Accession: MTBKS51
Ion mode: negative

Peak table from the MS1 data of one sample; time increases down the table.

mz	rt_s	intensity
898.117	293	4.2e1
351.016	294	2.6e1
744.071	294	1.6e1
807.307	294	5.4e1
224.736	294	4.4e1
1127.066	294	4.4e1
1468.133	294	4.3e1
1807.230	294	3.8e1
152.047	294	2.3e1
807.014	294	2.0e1
167.034	294	1.8e1
1042.177	295	5.8e1
238.051	295	5.7e1
342.112	295	5.6e1
224.437	295	5.1e1
764.048	295	4.6e1
151.040	295	3.7e1
1094.110	295	3.6e1
804.028	295	3.2e1
831.993	295	2.8e1
1092.099	295	1.9e1
121.029	295	1.9e1
1098.086	295	1.3e1
743.114	295	5.5e1
1465.133	295	4.9e1
780.052	295	4.6e1
617.053	295	3.8e1
433.110	295	3.3e1
203.070	295	3.2e1
1096.099	295	2.6e1
135.048	295	2.5e1
579.138	295	2.3e1
183.022	295	1.6e1
768.027	296	4.6e1
712.125	296	3.8e1
823.292	296	2.9e1
533.155	296	2.7e1
1087.126	296	2.2e1
694.132	296	1.4e1
809.321	296	1.4e1
137.012	296	4.8e1
700.115	296	3.4e1
457.002	296	2.8e1
719.226	296	2.0e1
768.044	297	3.5e1
224.223	297	1.3e1
885.034	298	5.6e1
653.173	298	1.8e1
579.155	298	1.7e1
206.095	298	1.4e1
1125.053	299	5.4e1
463.940	299	3.0e1
886.056	299	2.6e1
787.989	299	1.8e1
379.016	299	1.5e1
1071.110	299	4.6e1
187.941	299	4.2e1
719.074	299	3.0e1
446.117	299	2.7e1
526.992	299	1.8e1
151.043	299	1.3e1
959.329	299	1.1e1
873.264	299	1.0e1
420.987	300	6.1e1
680.128	300	5.7e1
728.063	300	4.8e1
342.105	300	2.8e1
720.066	300	1.1e1
231.933	300	3.9e1
562.122	300	3.6e1
409.040	300	1.6e1
615.205	301	2.1e1
749.048	301	1.8e1
203.937	301	1.2e1
731.242	301	1.5e1
524.984	302	1.2e1
549.108	302	8.1e0
416.103	302	3.5e1
729.231	302	3.0e1
183.018	303	1.4e1
619.113	303	2.4e1
102.951	303	1.8e1
753.234	303	1.5e1
618.098	304	5.6e1
137.010	304	4.3e1
115.924	304	1.9e1
573.116	305	1.4e1
572.240	305	1.3e1
731.226	305	2.1e1
695.128	305	2.1e1
206.973	305	1.5e1
149.029	305	1.3e1
842.268	305	4.1e0
119.052	306	2.6e1
791.269	306	2.5e1
483.991	306	2.3e1
193.047	306	1.7e1
207.030	307	5.8e1
723.133	307	1.2e1
611.108	308	2.8e1
